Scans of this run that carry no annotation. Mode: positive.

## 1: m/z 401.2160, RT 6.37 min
mz 352.6792 intens 999
mz 353.6797 intens 240
mz 360.1818 intens 216
mz 353.1797 intens 170
mz 354.1892 intens 160
mz 347.9840 intens 139
mz 361.6863 intens 126
mz 399.3108 intens 120
mz 336.9856 intens 114
mz 369.3694 intens 111
mz 380.9433 intens 111
mz 376.1921 intens 108
mz 175.1398 intens 105
mz 357.0793 intens 105
mz 367.9806 intens 105
mz 354.6850 intens 102
mz 161.1297 intens 99
mz 252.1391 intens 99
mz 173.0805 intens 96
mz 354.1544 intens 92
mz 378.0013 intens 89
mz 151.9779 intens 86

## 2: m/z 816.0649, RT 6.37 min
mz 816.0635 intens 999
mz 215.1440 intens 129
mz 814.0909 intens 124
mz 175.1333 intens 122
mz 814.5504 intens 108
mz 813.5947 intens 82
mz 343.2267 intens 76
mz 337.1041 intens 66
mz 727.9675 intens 66
mz 357.2780 intens 60
mz 719.5057 intens 60
mz 813.1035 intens 60
mz 227.8000 intens 58
mz 233.1994 intens 58
mz 621.4188 intens 58
mz 795.5339 intens 57
mz 117.0883 intens 55
mz 374.2381 intens 53
mz 605.0576 intens 53
mz 197.0020 intens 51
mz 157.1198 intens 50
mz 334.2061 intens 50

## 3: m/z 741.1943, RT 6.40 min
mz 299.0658 intens 999
mz 503.1121 intens 618
mz 429.0883 intens 485
mz 355.0700 intens 370
mz 505.1096 intens 355
mz 504.1111 intens 320
mz 344.9729 intens 286
mz 359.0307 intens 280
mz 360.0275 intens 277
mz 239.0981 intens 263
mz 225.0430 intens 257
mz 300.0556 intens 188
mz 415.0362 intens 185
mz 281.0529 intens 173
mz 430.0851 intens 167
mz 149.0482 intens 156
mz 356.0683 intens 153
mz 297.1043 intens 147
mz 447.1123 intens 127
mz 431.0851 intens 121
mz 99.0758 intens 115
mz 704.2551 intens 107

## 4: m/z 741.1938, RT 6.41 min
mz 299.0628 intens 999
mz 503.1060 intens 464
mz 429.0883 intens 393
mz 300.0594 intens 383
mz 415.0376 intens 248
mz 504.1060 intens 231
mz 239.0959 intens 218
mz 359.0276 intens 212
mz 355.0683 intens 203
mz 430.0864 intens 160
mz 431.0892 intens 150
mz 505.1070 intens 149
mz 225.0423 intens 146
mz 301.0631 intens 135
mz 360.0304 intens 135
mz 281.0508 intens 123
mz 149.0426 intens 120
mz 417.0316 intens 104
mz 416.0418 intens 94
mz 240.0993 intens 93
mz 167.0537 intens 91
mz 344.9729 intens 83

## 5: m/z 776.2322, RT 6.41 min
mz 371.0999 intens 999
mz 355.0718 intens 901
mz 372.1018 intens 490
mz 445.1183 intens 474
mz 429.0879 intens 439
mz 299.0640 intens 391
mz 223.0637 intens 327
mz 503.1082 intens 235
mz 446.1207 intens 233
mz 447.1147 intens 192
mz 373.0991 intens 189
mz 285.0091 intens 183
mz 281.0539 intens 175
mz 359.0309 intens 134
mz 225.0431 intens 129
mz 297.0810 intens 126
mz 356.0690 intens 125
mz 357.0658 intens 123
mz 430.0911 intens 120
mz 298.0813 intens 116
mz 301.0569 intens 113
mz 504.1069 intens 111

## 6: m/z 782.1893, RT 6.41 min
mz 782.1871 intens 999
mz 371.1022 intens 376
mz 373.0985 intens 306
mz 447.1256 intens 216
mz 356.0713 intens 212
mz 357.0609 intens 190
mz 355.0620 intens 184
mz 117.0847 intens 149
mz 374.1136 intens 149
mz 233.1763 intens 135
mz 124.0828 intens 129
mz 301.0633 intens 127
mz 431.1056 intens 127
mz 125.0779 intens 120
mz 299.0681 intens 109
mz 300.0565 intens 98
mz 372.0878 intens 98
mz 226.0420 intens 96
mz 360.0317 intens 94
mz 225.0591 intens 92
mz 358.0750 intens 92
mz 267.0175 intens 90

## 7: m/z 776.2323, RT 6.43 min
mz 355.0697 intens 999
mz 371.1013 intens 930
mz 299.0642 intens 386
mz 372.0986 intens 369
mz 356.0749 intens 359
mz 445.1156 intens 327
mz 297.0813 intens 302
mz 359.0273 intens 260
mz 446.1227 intens 248
mz 429.0846 intens 222
mz 223.0630 intens 214
mz 357.0639 intens 210
mz 430.0878 intens 197
mz 285.0086 intens 149
mz 286.0069 intens 149
mz 504.1115 intens 143
mz 373.0984 intens 134
mz 505.1006 intens 132
mz 298.0809 intens 122
mz 503.1059 intens 122
mz 741.1943 intens 111
mz 303.0524 intens 99

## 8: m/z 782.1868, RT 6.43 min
mz 782.1890 intens 999
mz 355.0600 intens 175
mz 373.0980 intens 175
mz 356.0673 intens 168
mz 429.0880 intens 140
mz 227.0416 intens 124
mz 342.0118 intens 122
mz 223.0649 intens 119
mz 374.0993 intens 119
mz 337.1034 intens 115
mz 445.1114 intens 115
mz 341.0238 intens 112
mz 224.0647 intens 110
mz 297.0793 intens 103
mz 301.0653 intens 103
mz 663.4692 intens 101
mz 360.0321 intens 98
mz 175.1289 intens 89
mz 283.0522 intens 89
mz 357.0652 intens 84
mz 124.0801 intens 82
mz 357.0968 intens 82

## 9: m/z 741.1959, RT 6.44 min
mz 299.0606 intens 999
mz 429.0914 intens 500
mz 359.0273 intens 437
mz 503.1100 intens 360
mz 504.1077 intens 348
mz 281.0512 intens 200
mz 355.0695 intens 199
mz 225.0367 intens 170
mz 505.0943 intens 170
mz 239.0956 intens 158
mz 431.0847 intens 158
mz 300.0520 intens 140
mz 149.0399 intens 135
mz 430.0910 intens 117
mz 167.0507 intens 108
mz 415.0335 intens 105
mz 302.0538 intens 103
mz 361.0429 intens 98
mz 221.0892 intens 96
mz 227.0225 intens 89
mz 287.0040 intens 78
mz 434.2915 intens 78

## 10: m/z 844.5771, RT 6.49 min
mz 844.5781 intens 999
mz 337.1086 intens 107
mz 175.1325 intens 101
mz 831.4992 intens 92
mz 195.1477 intens 89
mz 206.1337 intens 78
mz 765.3738 intens 75
mz 435.9888 intens 72
mz 177.1075 intens 66
mz 358.9915 intens 66
mz 447.2892 intens 66
mz 680.5257 intens 63
mz 139.9425 intens 60
mz 215.1364 intens 60
mz 463.2692 intens 60
mz 577.3292 intens 60
mz 608.4846 intens 60
mz 841.7172 intens 60
mz 214.1314 intens 58
mz 217.9868 intens 58
mz 255.1553 intens 58
mz 273.1927 intens 58

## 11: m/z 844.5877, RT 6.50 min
mz 844.5854 intens 999
mz 842.7406 intens 333
mz 842.0982 intens 300
mz 842.6082 intens 213
mz 116.0758 intens 200
mz 360.2394 intens 193
mz 363.7780 intens 193
mz 687.7813 intens 193
mz 784.5427 intens 186
mz 117.0867 intens 180
mz 345.0797 intens 180
mz 672.8459 intens 180
mz 837.3006 intens 180
mz 296.0293 intens 166
mz 365.2094 intens 166
mz 506.1523 intens 166
mz 200.7610 intens 160
mz 332.2265 intens 160
mz 369.2486 intens 160
mz 205.0475 intens 153
mz 841.0948 intens 153
mz 272.1572 intens 146

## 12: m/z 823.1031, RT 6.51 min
mz 175.1320 intens 999
mz 233.1747 intens 720
mz 291.2170 intens 435
mz 204.1530 intens 311
mz 195.1491 intens 253
mz 166.1246 intens 237
mz 349.2712 intens 237
mz 117.0846 intens 230
mz 426.3040 intens 230
mz 157.1184 intens 221
mz 320.2584 intens 201
mz 173.1167 intens 182
mz 159.1348 intens 178
mz 292.2190 intens 175
mz 378.7691 intens 175
mz 137.1021 intens 165
mz 262.2049 intens 156
mz 99.0747 intens 149
mz 350.2590 intens 149
mz 542.3970 intens 146
mz 108.0800 intens 126
mz 379.0652 intens 126

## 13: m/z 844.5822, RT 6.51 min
mz 844.5794 intens 999
mz 842.1144 intens 137
mz 842.6139 intens 103
mz 840.4310 intens 68
mz 840.9333 intens 63
mz 185.1199 intens 62
mz 159.1382 intens 55
mz 186.1190 intens 53
mz 679.5226 intens 50
mz 182.0230 intens 46
mz 215.1437 intens 46
mz 233.1685 intens 46
mz 447.2911 intens 46
mz 795.4789 intens 43
mz 81.0265 intens 41
mz 104.0427 intens 41
mz 301.7027 intens 41
mz 681.5543 intens 41
mz 347.2279 intens 39
mz 761.0815 intens 39
mz 805.9973 intens 39
mz 842.2467 intens 39

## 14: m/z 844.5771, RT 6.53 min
mz 844.5869 intens 999
mz 842.6014 intens 209
mz 337.1055 intens 92
mz 833.9014 intens 81
mz 233.1772 intens 78
mz 231.1625 intens 70
mz 510.7030 intens 65
mz 465.3055 intens 63
mz 357.8634 intens 61
mz 842.0970 intens 61
mz 640.4752 intens 59
mz 836.0417 intens 59
mz 331.7397 intens 55
mz 679.4548 intens 55
mz 437.9864 intens 54
mz 717.1403 intens 54
mz 81.0267 intens 52
mz 439.9009 intens 50
mz 829.8381 intens 50
mz 289.0342 intens 48
mz 548.7987 intens 46
mz 565.0568 intens 46

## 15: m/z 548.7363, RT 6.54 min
mz 233.1783 intens 999
mz 137.1016 intens 715
mz 113.1297 intens 352
mz 545.3541 intens 340
mz 216.1615 intens 329
mz 193.0047 intens 318
mz 347.2416 intens 307
mz 161.1257 intens 295
mz 166.1289 intens 295
mz 175.1340 intens 295
mz 203.9913 intens 295
mz 509.1985 intens 295
mz 108.0778 intens 272
mz 115.0721 intens 272
mz 137.0545 intens 272
mz 167.1281 intens 272
mz 309.1899 intens 272
mz 464.9964 intens 272
mz 535.4120 intens 272
mz 97.0987 intens 261
mz 288.8578 intens 261
mz 350.1808 intens 261

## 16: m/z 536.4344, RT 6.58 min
mz 489.8071 intens 999
mz 487.8085 intens 454
mz 282.2826 intens 315
mz 336.8014 intens 264
mz 471.7978 intens 206
mz 299.3055 intens 182
mz 381.7853 intens 163
mz 424.8022 intens 163
mz 157.1006 intens 160
mz 300.3138 intens 136
mz 189.1581 intens 125
mz 507.8258 intens 125
mz 408.7981 intens 112
mz 451.8081 intens 104
mz 426.7914 intens 102
mz 381.8151 intens 99
mz 444.3743 intens 99
mz 95.0663 intens 96
mz 379.8128 intens 96
mz 301.7971 intens 93
mz 467.3710 intens 93
mz 96.0871 intens 88

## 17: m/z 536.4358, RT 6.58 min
mz 489.8057 intens 999
mz 507.8181 intens 157
mz 487.8103 intens 149
mz 490.8141 intens 146
mz 426.7969 intens 133
mz 282.2751 intens 126
mz 471.7945 intens 122
mz 95.0790 intens 113
mz 444.8098 intens 92
mz 171.1177 intens 89
mz 299.3112 intens 88
mz 318.7951 intens 88
mz 363.7879 intens 83
mz 381.7949 intens 82
mz 408.7762 intens 74
mz 445.3698 intens 71
mz 469.8001 intens 68
mz 477.2888 intens 68
mz 133.0971 intens 65
mz 269.2237 intens 65
mz 415.8000 intens 59
mz 457.3781 intens 59

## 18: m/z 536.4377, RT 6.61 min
mz 489.8069 intens 999
mz 536.4417 intens 464
mz 487.8114 intens 324
mz 471.7958 intens 298
mz 145.0948 intens 291
mz 490.8028 intens 222
mz 467.3677 intens 201
mz 375.2988 intens 183
mz 299.3098 intens 181
mz 444.3801 intens 179
mz 381.7999 intens 158
mz 107.0787 intens 151
mz 445.3801 intens 147
mz 426.7969 intens 119
mz 269.2304 intens 108
mz 505.3508 intens 108
mz 157.0965 intens 101
mz 147.1124 intens 99
mz 363.7903 intens 95
mz 365.7973 intens 93
mz 507.8166 intens 93
mz 505.8203 intens 91

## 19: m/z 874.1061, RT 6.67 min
mz 874.1064 intens 999
mz 871.1331 intens 178
mz 871.6281 intens 127
mz 217.0985 intens 107
mz 796.5591 intens 104
mz 101.0909 intens 101
mz 705.5591 intens 101
mz 870.1146 intens 95
mz 222.1421 intens 92
mz 273.1978 intens 92
mz 872.5920 intens 92
mz 338.2080 intens 89
mz 157.9828 intens 86
mz 855.2471 intens 86
mz 208.9130 intens 80
mz 609.4999 intens 71
mz 663.4525 intens 71
mz 777.9669 intens 71
mz 563.3670 intens 68
mz 704.9651 intens 65
mz 743.5424 intens 65
mz 256.0814 intens 62

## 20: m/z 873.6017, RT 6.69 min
mz 873.5995 intens 999
mz 871.6295 intens 186
mz 117.0876 intens 168
mz 233.1696 intens 144
mz 380.3502 intens 137
mz 617.2718 intens 137
mz 853.5673 intens 137
mz 795.5431 intens 133
mz 737.4835 intens 130
mz 751.5146 intens 116
mz 685.1979 intens 109
mz 215.1443 intens 105
mz 452.9820 intens 98
mz 193.0858 intens 95
mz 99.0766 intens 91
mz 406.8693 intens 91
mz 535.0466 intens 88
mz 871.1392 intens 88
mz 174.9853 intens 81
mz 444.0503 intens 81
mz 871.3928 intens 81
mz 157.1087 intens 77

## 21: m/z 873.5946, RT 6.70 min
mz 873.6049 intens 999
mz 871.6261 intens 113
mz 871.1199 intens 86
mz 157.1008 intens 63
mz 762.9730 intens 62
mz 679.4702 intens 56
mz 830.0424 intens 53
mz 857.5576 intens 51
mz 233.1776 intens 49
mz 214.1346 intens 48
mz 217.0836 intens 46
mz 357.1648 intens 46
mz 820.9286 intens 46
mz 718.9279 intens 44
mz 834.7227 intens 44
mz 664.4780 intens 42
mz 737.3792 intens 42
mz 186.1228 intens 41
mz 683.8006 intens 41
mz 743.3240 intens 41
mz 829.1610 intens 41
mz 871.2510 intens 41

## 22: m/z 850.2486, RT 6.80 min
mz 355.0709 intens 999
mz 371.1006 intens 983
mz 446.1216 intens 431
mz 372.1028 intens 366
mz 373.1058 intens 318
mz 357.0665 intens 291
mz 445.1296 intens 283
mz 356.0737 intens 269
mz 429.0883 intens 267
mz 359.0235 intens 232
mz 167.0522 intens 224
mz 850.2462 intens 197
mz 224.0663 intens 189
mz 298.0793 intens 189
mz 299.0397 intens 167
mz 299.0667 intens 167
mz 447.1226 intens 162
mz 431.0819 intens 154
mz 223.0654 intens 151
mz 300.0632 intens 143
mz 233.1742 intens 132
mz 297.0775 intens 132

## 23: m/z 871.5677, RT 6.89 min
mz 871.5740 intens 999
mz 534.2715 intens 205
mz 593.2738 intens 199
mz 313.2188 intens 138
mz 823.0092 intens 123
mz 594.2822 intens 93
mz 475.2777 intens 90
mz 117.0879 intens 87
mz 580.0333 intens 84
mz 807.3489 intens 73
mz 533.2203 intens 70
mz 170.0787 intens 67
mz 417.2442 intens 67
mz 465.2989 intens 67
mz 592.3073 intens 67
mz 466.3373 intens 65
mz 564.2343 intens 65
mz 592.2679 intens 65
mz 803.8057 intens 65
mz 295.0396 intens 62
mz 778.4779 intens 62
mz 143.0459 intens 59

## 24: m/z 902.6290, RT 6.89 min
mz 902.6304 intens 999
mz 737.5107 intens 262
mz 563.3749 intens 214
mz 424.7652 intens 160
mz 806.5360 intens 155
mz 505.3437 intens 144
mz 795.5406 intens 139
mz 215.1781 intens 134
mz 368.9131 intens 134
mz 867.3412 intens 128
mz 900.0793 intens 128
mz 331.2398 intens 123
mz 898.6806 intens 123
mz 474.9673 intens 112
mz 641.4443 intens 112
mz 549.0789 intens 107
mz 900.1318 intens 107
mz 487.0499 intens 102
mz 506.3365 intens 102
mz 527.7141 intens 102
mz 745.9676 intens 102
mz 899.9502 intens 102

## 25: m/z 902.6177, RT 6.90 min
mz 902.6230 intens 999
mz 563.3915 intens 110
mz 853.4573 intens 87
mz 900.6530 intens 82
mz 737.4248 intens 76
mz 241.0255 intens 66
mz 552.9332 intens 66
mz 215.1441 intens 63
mz 451.0582 intens 63
mz 852.9957 intens 63
mz 463.2032 intens 58
mz 839.3317 intens 55
mz 227.0913 intens 50
mz 602.7013 intens 50
mz 643.8825 intens 50
mz 842.9272 intens 50
mz 869.5395 intens 50
mz 900.1349 intens 50
mz 564.3798 intens 47
mz 724.6119 intens 47
mz 303.0238 intens 45
mz 501.3552 intens 45

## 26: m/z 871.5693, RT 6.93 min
mz 871.5710 intens 999
mz 593.2853 intens 304
mz 594.2740 intens 102
mz 592.2689 intens 87
mz 534.2405 intens 83
mz 533.2496 intens 79
mz 183.8382 intens 38
mz 450.7780 intens 31
mz 543.8267 intens 29
mz 757.9850 intens 29
mz 275.2379 intens 28
mz 364.2450 intens 28
mz 808.8783 intens 28
mz 124.0820 intens 27
mz 594.3148 intens 27
mz 696.2216 intens 27
mz 801.0848 intens 27
mz 738.7457 intens 26
mz 829.0465 intens 26
mz 409.1045 intens 25
mz 758.9385 intens 25
mz 206.1130 intens 22

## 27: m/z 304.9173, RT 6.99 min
mz 280.8993 intens 999
mz 298.9078 intens 251
mz 300.9080 intens 238
mz 262.8847 intens 228
mz 281.9011 intens 183
mz 234.8877 intens 149
mz 252.9036 intens 139
mz 236.8842 intens 129
mz 169.0875 intens 126
mz 218.8984 intens 126
mz 303.1477 intens 122
mz 249.8769 intens 115
mz 261.1427 intens 115
mz 250.8859 intens 112
mz 282.8763 intens 112
mz 297.9368 intens 109
mz 180.0791 intens 105
mz 279.9079 intens 105
mz 253.8905 intens 102
mz 261.8954 intens 102
mz 246.8853 intens 99
mz 227.1506 intens 92

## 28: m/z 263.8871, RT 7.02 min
mz 262.1349 intens 999
mz 252.9001 intens 114
mz 228.8979 intens 101
mz 240.8717 intens 101
mz 253.9100 intens 101
mz 235.8927 intens 98
mz 193.0317 intens 94
mz 194.8631 intens 87
mz 251.9099 intens 87
mz 256.8526 intens 87
mz 219.1543 intens 81
mz 117.9570 intens 77
mz 248.1354 intens 74
mz 217.8837 intens 67
mz 254.7748 intens 67
mz 218.1605 intens 64
mz 239.8880 intens 64
mz 218.8962 intens 61
mz 140.9749 intens 57
mz 236.9200 intens 57
mz 244.8793 intens 54

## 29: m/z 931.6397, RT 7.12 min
mz 931.6428 intens 999
mz 929.6676 intens 176
mz 401.7375 intens 139
mz 235.1588 intens 126
mz 679.4501 intens 116
mz 810.3399 intens 113
mz 447.3020 intens 96
mz 415.0043 intens 90
mz 418.7846 intens 90
mz 273.1663 intens 86
mz 242.9811 intens 80
mz 266.9826 intens 80
mz 373.1100 intens 80
mz 387.0555 intens 80
mz 535.4106 intens 80
mz 868.0555 intens 80
mz 737.4865 intens 76
mz 456.3017 intens 73
mz 796.5354 intens 73
mz 730.4795 intens 70
mz 885.2354 intens 70
mz 233.1758 intens 66

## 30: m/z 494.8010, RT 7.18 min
mz 489.8071 intens 999
mz 381.8006 intens 427
mz 336.7996 intens 252
mz 471.8040 intens 216
mz 334.8140 intens 203
mz 318.7931 intens 170
mz 379.8091 intens 161
mz 426.8070 intens 148
mz 397.8212 intens 131
mz 487.8102 intens 131
mz 260.8057 intens 115
mz 435.1570 intens 115
mz 363.7890 intens 107
mz 415.7949 intens 104
mz 406.7939 intens 101
mz 153.0881 intens 90
mz 337.1234 intens 90
mz 285.8163 intens 88
mz 337.8067 intens 88
mz 424.7773 intens 88
mz 351.7995 intens 85
mz 413.8246 intens 82

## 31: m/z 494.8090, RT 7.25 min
mz 489.8061 intens 999
mz 381.8012 intens 470
mz 426.8040 intens 380
mz 363.7905 intens 227
mz 491.8289 intens 193
mz 490.8105 intens 185
mz 453.7869 intens 182
mz 336.8015 intens 179
mz 471.7980 intens 171
mz 415.8072 intens 140
mz 379.8010 intens 115
mz 382.7706 intens 115
mz 280.8645 intens 112
mz 318.7957 intens 112
mz 294.7926 intens 101
mz 442.8223 intens 98
mz 487.8098 intens 95
mz 316.7979 intens 90
mz 308.8087 intens 87
mz 449.9948 intens 87
mz 365.2029 intens 81
mz 493.2002 intens 81

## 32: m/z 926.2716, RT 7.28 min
mz 355.0717 intens 999
mz 371.1031 intens 609
mz 299.0609 intens 513
mz 372.1059 intens 469
mz 445.1169 intens 404
mz 429.0903 intens 363
mz 281.0502 intens 349
mz 446.1190 intens 294
mz 447.1184 intens 250
mz 361.0287 intens 240
mz 431.0868 intens 240
mz 285.0111 intens 233
mz 360.0250 intens 233
mz 266.9887 intens 195
mz 300.0704 intens 195
mz 223.0673 intens 192
mz 359.0277 intens 185
mz 926.2585 intens 147
mz 889.2552 intens 144
mz 282.0512 intens 130
mz 356.0622 intens 106
mz 373.1114 intens 103

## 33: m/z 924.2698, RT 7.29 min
mz 371.1027 intens 999
mz 355.0718 intens 768
mz 429.0895 intens 433
mz 446.1250 intens 332
mz 445.1270 intens 267
mz 285.0092 intens 234
mz 373.1091 intens 234
mz 372.1067 intens 203
mz 924.2694 intens 197
mz 356.0702 intens 194
mz 300.0648 intens 177
mz 359.0296 intens 169
mz 223.0606 intens 158
mz 299.0689 intens 158
mz 297.0857 intens 155
mz 430.0808 intens 129
mz 889.2330 intens 124
mz 505.1023 intens 118
mz 281.0485 intens 113
mz 323.2657 intens 110
mz 431.0766 intens 110
mz 357.0764 intens 107

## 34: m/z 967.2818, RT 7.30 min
mz 355.0712 intens 999
mz 371.1018 intens 901
mz 429.0915 intens 844
mz 445.1195 intens 661
mz 430.0927 intens 533
mz 359.0344 intens 518
mz 239.0952 intens 384
mz 299.0575 intens 375
mz 356.0705 intens 353
mz 357.0684 intens 341
mz 361.0334 intens 222
mz 373.1041 intens 213
mz 503.1065 intens 213
mz 295.1021 intens 207
mz 431.0862 intens 186
mz 519.1447 intens 177
mz 223.0635 intens 174
mz 267.0067 intens 174
mz 372.1124 intens 174
mz 520.1348 intens 158
mz 225.0501 intens 152
mz 281.0486 intens 152

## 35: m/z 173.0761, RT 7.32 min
mz 173.0770 intens 999
mz 151.9389 intens 170
mz 133.9287 intens 115
mz 155.1115 intens 85
mz 131.9260 intens 74
mz 147.0650 intens 44
mz 156.9260 intens 44

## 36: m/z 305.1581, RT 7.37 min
mz 305.1558 intens 999
mz 282.8978 intens 104
mz 300.9114 intens 75
mz 280.8890 intens 62
mz 252.9023 intens 53
mz 251.9097 intens 52
mz 231.0318 intens 45
mz 303.1421 intens 43
mz 215.8880 intens 42
mz 234.8902 intens 42
mz 167.9624 intens 40
mz 212.8988 intens 40
mz 222.9658 intens 38
mz 262.8829 intens 38
mz 233.8849 intens 37
mz 209.8954 intens 35
mz 281.8925 intens 35
mz 276.8782 intens 33
mz 76.9512 intens 32
mz 211.8896 intens 32
mz 173.0745 intens 28
mz 228.8949 intens 28

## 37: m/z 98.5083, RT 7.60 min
mz 86.9992 intens 999
mz 96.0040 intens 642
mz 87.9994 intens 140
mz 77.9974 intens 80
mz 97.0049 intens 80
mz 88.9949 intens 71
mz 90.9435 intens 66

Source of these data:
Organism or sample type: Homo sapiens
Acquired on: maXis
Clinical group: healthy
Material: feces
Project: DrugMetabolism
Repository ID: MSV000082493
